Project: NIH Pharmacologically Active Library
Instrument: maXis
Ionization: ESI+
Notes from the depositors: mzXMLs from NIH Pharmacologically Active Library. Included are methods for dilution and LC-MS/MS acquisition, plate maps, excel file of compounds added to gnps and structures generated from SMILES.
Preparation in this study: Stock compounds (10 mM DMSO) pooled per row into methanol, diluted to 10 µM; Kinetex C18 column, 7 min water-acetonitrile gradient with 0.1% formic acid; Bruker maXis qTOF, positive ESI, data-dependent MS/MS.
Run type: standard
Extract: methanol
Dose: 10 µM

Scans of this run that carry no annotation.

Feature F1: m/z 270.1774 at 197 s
Top [over 50%] | 166.0770,181.1010
High [20 to 50%] | 141.0674,154.9484,165.0019,165.0665,179.0834
Mid [5 to 20%] | 72.0990,123.0782,143.0769,152.0656,153.0683,167.0819,174.9025,180.0945,183.1012,201.9923,237.1496

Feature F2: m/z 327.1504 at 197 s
Top [over 50%] | 95.0925,115.0542,117.0713,123.1554,131.0876,145.0484,146.0562,147.0489,151.0706,159.0864,165.9850,184.1232,198.9626,216.1206
High [20 to 50%] | 139.0533,144.0641,185.1076,202.1073

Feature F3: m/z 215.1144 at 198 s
Top [over 50%] | 172.0979,184.1124,215.1170
High [20 to 50%] | 116.1070,130.0708,136.0723,147.0634,159.0708,163.9832,169.0479,171.1089,173.1039,174.0794,174.9998,178.0886,185.0697,199.0862,200.0899

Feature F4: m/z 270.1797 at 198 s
Top [over 50%] | 165.0700,166.0774,181.1011
High [20 to 50%] | 91.0582,106.0386,147.0875,153.0784,167.0850,179.0834,182.1012,184.8857,185.1076,213.1490
Mid [5 to 20%] | 90.0846,131.0829,166.1004,178.0780,185.0210

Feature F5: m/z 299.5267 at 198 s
Top [over 50%] | 145.0481,183.0553
High [20 to 50%] | 96.9218,117.0612,134.9554,143.1768,168.1434,177.9054,202.1081,227.0134,238.9735
Mid [5 to 20%] | 256.3043,257.0441

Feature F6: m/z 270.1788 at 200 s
Top [over 50%] | 165.0695,166.0762,181.1017
High [20 to 50%] | 99.9512,138.9550,149.1371,167.0804,172.1078,179.0840,179.1263,198.1201,202.1016
Mid [5 to 20%] | 92.9504,102.0897,165.1068,165.1938,182.1046,208.9595

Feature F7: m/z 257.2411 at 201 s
Top [over 50%] | 177.8420,198.1244
High [20 to 50%] | 95.0848,103.0957,107.0516,167.0897,185.1242,198.9208,213.1464,218.9300,235.0212,236.9567,243.0713
Mid [5 to 20%] | 215.1036

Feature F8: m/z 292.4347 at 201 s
Top [over 50%] | 123.1161,141.9720,143.0913,156.1027,165.9955,246.1469,253.1566
High [20 to 50%] | 99.0418,126.0550,145.0458,149.0180,162.0673,169.0896,170.0901,203.1255,216.1181,240.9255,245.1447

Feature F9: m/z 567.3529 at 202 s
Top [over 50%] | 123.1180,284.1905,285.1871,485.2809
High [20 to 50%] | 133.9815,145.0477,166.1634,202.1097,227.1414,228.1215,229.1357,245.1489,271.1653,286.1756,311.1952,397.4134,486.2837,565.3010

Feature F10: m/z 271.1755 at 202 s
Top [over 50%] | 165.0679,166.0780,167.0828,181.0999,184.1115,185.1186,198.1299,271.1791
High [20 to 50%] | 135.9865,141.0711,145.9649,169.0832,182.1075,196.1103,199.1312,212.1452,227.1695
Mid [5 to 20%] | 85.0139

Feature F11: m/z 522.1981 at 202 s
Top [over 50%] | 184.1693,203.0516,223.8786,283.0595,298.1916,322.9757,325.2619,332.0527,348.6747,350.1281,363.2822,377.1295,414.0668,416.0335,442.5220,451.9548,454.9386,484.2079

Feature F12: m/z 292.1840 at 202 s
Top [over 50%] | 102.0911,123.1180,128.1012,145.0531,169.0998
High [20 to 50%] | 100.0466,117.0721,126.0572,135.0180,146.0551,146.0972,161.1006,184.1774,188.0276,190.0033,202.1102,245.1515,246.1373

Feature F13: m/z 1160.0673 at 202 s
Top [over 50%] | 239.0870
High [20 to 50%] | 159.0608,241.0654,242.0636,459.1128
Mid [5 to 20%] | 114.9775,184.1747,428.3183,522.2089,523.2268,544.1782,598.0995,782.1198,803.3755,964.2070,988.4749,996.6581,1155.1714

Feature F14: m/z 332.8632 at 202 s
Top [over 50%] | 114.0531,159.0627,202.1060
High [20 to 50%] | 95.0828,101.0225,102.0930,115.0351,123.1157,126.0549,128.1034,141.8226,143.0960,145.0497,145.0765,188.0822,203.1155,216.1171,247.1500

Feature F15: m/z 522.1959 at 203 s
Top [over 50%] | 522.2003
High [20 to 50%] | 349.1372
Mid [5 to 20%] | 147.9579,156.1001,227.0315,235.2346,282.8586,295.0277,327.1636,351.1320,357.1286,365.0978,368.1543,395.4795,449.1242,459.9448,479.5329,497.1656

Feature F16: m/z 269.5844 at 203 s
Top [over 50%] | 165.0696,166.0769
High [20 to 50%] | 116.1145,117.0675,124.9578,167.0789,179.0835,181.0984,196.1066,225.0445
Mid [5 to 20%] | 95.0303,153.0728,184.0370,198.1270,202.1130,206.9873,213.0561,227.1635

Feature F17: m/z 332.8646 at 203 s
Top [over 50%] | 99.0410,115.0389,123.1148,145.0514,159.0711,202.1089,216.1207,228.1228,245.1452
High [20 to 50%] | 52.9816,115.0671,122.8796,126.0706,134.9486,143.0965,170.0796,191.9810,203.1034

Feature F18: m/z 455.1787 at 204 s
Top [over 50%] | 239.0889
Mid [5 to 20%] | 115.0842,154.0107,209.1607,221.8906,225.8455,229.0754,239.1368,240.0965,261.9981,285.6909,290.8953,306.9089,319.0815,390.0518

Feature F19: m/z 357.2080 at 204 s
Top [over 50%] | 159.0662,202.1068,216.1250,324.2146
High [20 to 50%] | 95.9836,99.0423,100.0526,114.0892,115.0419,126.0539,143.0932,144.0833,146.0491,165.1082,206.1634,209.0398,250.1442,251.0201

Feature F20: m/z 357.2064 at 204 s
Top [over 50%] | 143.0921,216.1235
High [20 to 50%] | 99.0434,102.0918,115.0361,116.0416,123.1171,144.0804,145.0498,156.0990,159.0662,202.1064,217.1242
Mid [5 to 20%] | 128.1034,131.1764,144.0961,212.1564,227.1454

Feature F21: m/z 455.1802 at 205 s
Top [over 50%] | 239.0879,243.0058,325.2223,370.0661
High [20 to 50%] | 123.1179,161.0576,170.9658,201.9356,210.1347,290.2201,295.6804,296.0370,299.2063,304.8897,331.0631,348.8307,417.2196
Mid [5 to 20%] | 296.3110

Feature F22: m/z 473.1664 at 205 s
Top [over 50%] | 327.1540
High [20 to 50%] | 101.0225,117.0708,131.0822,143.0863,159.0808,163.0644,177.0887,178.0967,202.0459,233.0205,233.2605,239.0815,262.9009,309.1514,411.1638,455.1720,456.1747

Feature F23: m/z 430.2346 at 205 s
Top [over 50%] | 159.0648,216.1237
High [20 to 50%] | 217.1234
Mid [5 to 20%] | 83.0561,99.0427,102.0932,113.1260,115.0402,123.1086,138.1255,159.9985,162.8764,165.9876,167.1667,218.1172,293.9482,318.0582,330.8748

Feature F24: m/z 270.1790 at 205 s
Top [over 50%] | 165.0706,166.0763,181.0995
High [20 to 50%] | 153.0612,154.0675
Mid [5 to 20%] | 59.0071,139.9255,141.0792,152.0606,162.0721,167.0778,179.0829,182.1087,184.1071,190.0087,193.0962,198.1202,224.9877

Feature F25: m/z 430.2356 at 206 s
Top [over 50%] | 115.0388,159.0655,216.1219
High [20 to 50%] | 99.0433,102.0906,123.1179,217.1250
Mid [5 to 20%] | 67.9865,69.0459,84.9148,100.0753,115.0692,116.0429,128.1118,160.0688,184.1071,242.1411,430.2410

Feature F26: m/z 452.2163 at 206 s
Top [over 50%] | 298.2003
High [20 to 50%] | 110.0959,114.9518,115.0425,123.1113,124.1159,136.9769,166.1597,190.0169,200.9328,202.9239,215.9741,240.1411,242.1409,245.0329,255.1648,286.8324,301.1857

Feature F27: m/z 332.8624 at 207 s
Top [over 50%] | 143.0911,146.0586
High [20 to 50%] | 123.1179,128.1124,145.0513,153.0144,159.0607,166.1697,169.0868,182.1838,216.1163,217.0460,228.1213,241.1384,253.8534
Mid [5 to 20%] | 163.0161

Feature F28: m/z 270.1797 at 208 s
Top [over 50%] | 165.0692,166.0754,181.1033
Mid [5 to 20%] | 103.0066,109.0729,115.0521,120.9543,129.0694,141.0712,153.0726,166.1235,168.0759,179.0824,182.0982,192.1106,202.1132,226.1655,268.1745

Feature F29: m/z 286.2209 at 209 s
Top [over 50%] | 93.0692,100.1105,124.1125,133.1033,184.1152,241.1940,256.2119,271.2046
High [20 to 50%] | 100.0127,105.0701,113.0625,123.0804,123.1179,144.9590,147.1189,155.0845,159.1190,225.1639

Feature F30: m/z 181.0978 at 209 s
Top [over 50%] | 165.0675
High [20 to 50%] | 98.9865,129.0739,141.0723,150.8823,156.9890,166.0763,166.1209,178.0724,179.0820
Mid [5 to 20%] | 53.0540,85.0304,101.9488,102.9238,118.9401,165.8876,172.0293

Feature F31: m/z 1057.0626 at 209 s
Top [over 50%] | 136.0735,841.1098,944.0010,944.9901
High [20 to 50%] | 129.9800,325.2187,459.1219,589.8141,603.0794,729.7240,749.5353,812.8865,819.2832,828.9224,908.5872,944.1153,945.0390,945.9943

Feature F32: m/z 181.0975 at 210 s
Top [over 50%] | 165.0653,166.0731
High [20 to 50%] | 98.9803,112.9715,115.0606,139.0557,168.0763,178.0736,179.0888
Mid [5 to 20%] | 58.0629,97.9671

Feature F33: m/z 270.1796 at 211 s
Top [over 50%] | 166.0767,181.0999
High [20 to 50%] | 165.0691,180.0911
Mid [5 to 20%] | 56.9400,102.8552,112.9630,115.0615,132.9972,141.0664,145.0620,147.0007,153.0661,168.0866,179.0874,182.1028,202.1166,242.0758

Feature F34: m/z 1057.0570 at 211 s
Top [over 50%] | 136.0732,944.0052
High [20 to 50%] | 102.9218,119.8514,296.1808,452.8902,461.1149,578.8587,619.3024,619.8326,674.5777,751.3128,768.6957,787.7068,825.4990,826.9178,835.8765,920.0522

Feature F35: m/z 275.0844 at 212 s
Top [over 50%] | 107.0485
High [20 to 50%] | 145.1291,170.9684,216.9392
Mid [5 to 20%] | 106.9876,108.0525,116.9320,151.0388,158.9227,162.9982,167.0663,184.1718,187.0897,192.0112,198.9279,234.9476,244.0058,270.9095

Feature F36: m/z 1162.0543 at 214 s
Top [over 50%] | 241.0694
High [20 to 50%] | 102.0916,135.1105,188.8417,212.8876,238.1559,239.0886,242.0661,243.0772,302.0949,384.2594,459.2023,460.1234,769.1650,811.7692,907.8016,937.1443,943.9899

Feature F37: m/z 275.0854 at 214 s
Top [over 50%] | 107.0477
High [20 to 50%] | 97.9927,116.0599,151.0413,162.0493,166.9995,168.9264,183.0554,185.1158,187.0708,191.0582,195.0961,197.1057,198.9262,212.0144,216.9464,223.0216,234.9441

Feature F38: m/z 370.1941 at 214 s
Top [over 50%] | 117.0691,131.0854,159.0800,177.0892
High [20 to 50%] | 115.0533
Mid [5 to 20%] | 86.0078,91.0583,110.0918,116.0599,118.0719,119.0791,129.0700,130.0867,133.0569,135.0827,160.0851,178.0887,258.1591

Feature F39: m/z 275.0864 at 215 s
Top [over 50%] | 107.0500
High [20 to 50%] | 170.0639
Mid [5 to 20%] | 60.9540,108.0551,122.9678,123.0406,123.1135,134.9462,145.0525,167.9190,169.0480,169.0972,182.1866,185.1131,206.0233,251.8879,257.2612,273.1781

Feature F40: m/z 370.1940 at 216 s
Top [over 50%] | 131.0866
High [20 to 50%] | 102.0956,117.0693,159.0807
Mid [5 to 20%] | 78.0178,115.0500,118.0777,126.9997,132.0852,145.0525,151.9207,160.0891,168.1073,200.8933,202.1051,268.1843,270.8048,295.0276

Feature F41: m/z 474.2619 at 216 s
Top [over 50%] | 116.1047
High [20 to 50%] | 105.0387,117.1194,156.0876,228.9337,239.0782,291.1329,304.9939,314.8503,320.9399,337.2008,347.1376,356.8201,361.1758,413.2691,472.2530,472.2798,472.7600

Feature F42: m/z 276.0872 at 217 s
Top [over 50%] | 107.0488
High [20 to 50%] | 132.0578,155.0276,163.1330,170.9918,177.9081,186.9700,196.9603,200.9271,208.9304,221.0848,234.9526,236.9533,271.0276
Mid [5 to 20%] | 108.0464,165.9055,169.0511,173.1013

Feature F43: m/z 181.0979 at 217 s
Top [over 50%] | 165.0676
High [20 to 50%] | 98.9823,155.0523,166.0681,173.8379,178.0784
Mid [5 to 20%] | 55.9575,113.9679,118.9140,130.1366,139.0554,141.0651,152.0556,153.0710,164.9506,168.0479,177.0734

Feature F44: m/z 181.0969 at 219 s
Top [over 50%] | 98.9863,165.0691
High [20 to 50%] | 141.0662,166.0723
Mid [5 to 20%] | 62.0482,82.9999,99.0675,115.0610,122.9722,129.0694,137.8566,142.1403,152.0601,163.0542,166.1055,167.0792,178.0717,179.0738

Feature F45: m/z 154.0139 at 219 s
Top [over 50%] | 88.0036,98.9951,100.9964
High [20 to 50%] | 126.0079,154.0134

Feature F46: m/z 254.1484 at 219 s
Top [over 50%] | 165.0708,166.0777,179.0839
High [20 to 50%] | 109.8935,132.0875,141.0721,152.9553,166.1856,178.0724,181.1006,183.9100,189.0031,189.0441,198.9159,208.1113,212.1476,234.9522,240.1195

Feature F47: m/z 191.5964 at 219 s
Top [over 50%] | 136.0187,150.0248,163.0323
High [20 to 50%] | 44.9770,96.0069,107.0547,107.8437,119.0704,148.0814,162.0366,163.0595,164.0363
Mid [5 to 20%] | 103.8530,135.0156,149.0552,149.8791,151.0280,165.0555

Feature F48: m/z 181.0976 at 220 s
Top [over 50%] | 98.9835,141.0681,165.0695,166.0741
High [20 to 50%] | 115.0563,140.9987,178.0720
Mid [5 to 20%] | 45.9378,97.9671,101.0124,103.8811,107.8809,128.0605,129.9323,140.0573,167.0805,168.0659,179.0838

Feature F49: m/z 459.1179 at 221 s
Top [over 50%] | 313.0293,331.0519,349.0662,459.1202
High [20 to 50%] | 97.0273,97.0433,97.9985,111.0062,126.9637,146.8366,185.0450,225.0174,295.0342,297.0783,332.0427,359.0807,431.1071,436.0971

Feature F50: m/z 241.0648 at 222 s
Top [over 50%] | 198.1268
High [20 to 50%] | 82.9201,82.9962,106.9814,115.0136,130.9758,131.0897,169.0556,206.8984,206.9854
Low [up to 5%] | 48.9113

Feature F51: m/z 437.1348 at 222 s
Top [over 50%] | 107.0485,149.0566
High [20 to 50%] | 50.0672,117.0722,129.8915,153.0192,191.0719,193.0441,205.0872,224.7697,236.0624,275.0889,287.0953,309.2282,311.2019,313.0269,354.1105,355.1938

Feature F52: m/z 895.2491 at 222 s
Top [over 50%] | 459.1244
High [20 to 50%] | 460.1256,749.1646
Mid [5 to 20%] | 185.0494,297.0729,312.1331,321.0681,323.0541,346.2073,375.0963,418.0329,459.9060,475.0791,476.0953,573.1469,591.1409,734.6354,773.3046

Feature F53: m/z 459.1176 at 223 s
Top [over 50%] | 186.0430,331.0336,459.1234
High [20 to 50%] | 79.9138,139.8830,149.0226,164.9326,221.0462,229.0330,234.1946,283.0458,294.9180,318.8749,343.0370,361.0470,387.0656,389.7959,391.0977

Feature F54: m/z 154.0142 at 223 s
Top [over 50%] | 98.9991,126.0108
High [20 to 50%] | 84.9716,91.0428,100.0067,104.9836,119.0508,134.9415,148.0861,154.0168
Mid [5 to 20%] | 98.9803

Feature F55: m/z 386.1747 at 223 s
Top [over 50%] | 112.1015,136.0648,202.1024,254.1413,255.1400,330.8493
High [20 to 50%] | 120.0366,122.0688,124.1159,142.9696,206.0432,210.0423,216.1173,220.8806,228.1272,250.0180,283.7930,349.0685

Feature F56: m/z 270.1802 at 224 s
Top [over 50%] | 165.0703,166.0759,181.1007
Mid [5 to 20%] | 47.9396,101.0184,101.8845,117.9004,128.9789,141.0706,152.0601,153.0699,164.9626,167.0767,180.0895,180.9125,182.1045,184.1069,196.1099

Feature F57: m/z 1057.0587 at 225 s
Top [over 50%] | 136.0711,943.9758
High [20 to 50%] | 134.9970,141.1169,226.9443,264.1641,450.8083,599.2530,617.7032,629.0334,678.9683,714.6985,767.2887,816.6698,870.8887,872.8047,917.9459,944.9932

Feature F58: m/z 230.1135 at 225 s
Top [over 50%] | 128.0492,130.0094,146.0609,159.0230,170.0586,170.1573,174.0557,225.0323
High [20 to 50%] | 80.9867,100.9384,115.0520,128.9450,141.1145,156.0452,188.0650,189.0687,205.9946

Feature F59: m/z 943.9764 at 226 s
Top [over 50%] | 107.9636,781.0679,943.9761
High [20 to 50%] | 135.0064,263.1010,271.1424,397.1793,424.9184,460.1112,463.1903,488.8659,680.7749,770.8607,780.7175,786.5400,809.1570,820.7141,823.8075

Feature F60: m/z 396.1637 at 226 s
Top [over 50%] | 146.0241,189.0649
Mid [5 to 20%] | 77.9352,105.9505,114.1104,118.0259,131.9092,140.9988,144.0403,145.0525,147.0250,161.0829,169.0816,190.0699,190.0993,209.1167,227.9200,256.1515

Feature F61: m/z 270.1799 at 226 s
Top [over 50%] | 165.0689,166.0774,181.1007
High [20 to 50%] | 167.0783
Mid [5 to 20%] | 128.9767,141.0703,153.0662,178.0737,179.0855,182.1041
Low [up to 5%] | 99.8615,113.9659,115.0544,124.1492,126.0571,146.9307,152.0660,181.0395

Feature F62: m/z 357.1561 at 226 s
Top [over 50%] | 100.1118,252.0440,254.0613,266.0632
High [20 to 50%] | 101.1165,123.1124,124.1115,138.0062,159.1261,209.0455,214.0450,226.0668,239.0475,240.2183,253.0553,270.1240,284.0740,331.8495

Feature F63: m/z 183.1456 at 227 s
Top [over 50%] | 165.0687
High [20 to 50%] | 141.0721,177.0702
Mid [5 to 20%] | 95.0440,95.0886,99.0477,108.0629,115.0585,121.8513,129.0649,131.0738,137.9875,152.0638,153.0661,166.0466,167.0859,179.0888,180.0650

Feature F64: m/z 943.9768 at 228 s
Top [over 50%] | 133.9930,149.0591,375.0450,482.7853,487.8629,566.0393,646.9316,668.0234,718.8182,753.0488,757.9617,760.9510,827.6508,849.4486
High [20 to 50%] | 517.1105,642.7106,876.6199,902.9624

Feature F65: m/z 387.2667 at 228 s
Top [over 50%] | 178.1171,202.1037,205.1312
High [20 to 50%] | 98.0912,136.0351,136.9304,149.0226,162.8916,179.1261,181.9663,206.1319,216.1087,261.0035,270.9031,271.0866,272.0673,286.1991,330.1078

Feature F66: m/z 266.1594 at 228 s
Top [over 50%] | 68.9070,91.0540,138.9852,160.0386,174.1029,196.1098
High [20 to 50%] | 111.0733,121.0002,123.1222,143.0909,145.0499,155.0819,156.0402,160.0890,166.0823,181.9715,208.9504,248.9302

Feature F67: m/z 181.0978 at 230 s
Top [over 50%] | 165.0679
High [20 to 50%] | 166.0767
Mid [5 to 20%] | 75.0541,97.9453,115.0531,131.8382,139.0086,141.0718,150.0350,152.0564,153.0706,154.0748,156.0974,164.9454,164.9888,165.0972,178.0747
Low [up to 5%] | 85.1038

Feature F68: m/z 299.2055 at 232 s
Top [over 50%] | 184.1130,185.1183,198.1288,254.1915
High [20 to 50%] | 110.9874,130.0412,132.9949,145.0511,149.9888,182.0955,186.1290,187.0271,194.9097,200.1322,212.1447,224.9339,227.1213,270.0316

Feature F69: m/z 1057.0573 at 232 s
Top [over 50%] | 944.0037
High [20 to 50%] | 107.9636,136.0746,137.0724,412.7836,422.1532,546.7299,554.7030,586.2375,659.3881,767.1622,815.7888,839.5229,863.8724,927.4990,943.9594,944.9894,945.9935

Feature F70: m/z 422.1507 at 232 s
Top [over 50%] | 95.9835,135.0780,221.0167,223.0949,232.1613,302.1951
High [20 to 50%] | 184.9614,193.1326,218.9561,223.1196,231.1495,251.1334,254.8723,313.1919,335.1680,341.2478,379.8281,422.1491

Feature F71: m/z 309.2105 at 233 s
Top [over 50%] | 136.0378,192.1018,236.1305
High [20 to 50%] | 100.1072,108.0442,109.0500,116.1243,117.9912,126.0481,132.0828,137.0468,179.0623,192.9638,193.1021,201.0753,203.1166,238.1649,252.0078

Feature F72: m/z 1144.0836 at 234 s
Top [over 50%] | 223.0908
High [20 to 50%] | 61.0130,224.1077,226.0247,230.8378,248.1050,259.0807,296.1703,305.0493,339.2028,549.7355,607.2017,704.8674,724.9568,744.8613,820.0291,944.0229,1015.5398

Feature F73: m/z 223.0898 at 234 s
Top [over 50%] | 155.0398,195.1086
High [20 to 50%] | 100.9984,101.9469,104.9550,107.0472,114.9559,120.9564,125.8939,156.9689,166.9659,194.0963

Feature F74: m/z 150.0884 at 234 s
Top [over 50%] | 106.0652
High [20 to 50%] | 87.0650,101.9829,132.0759
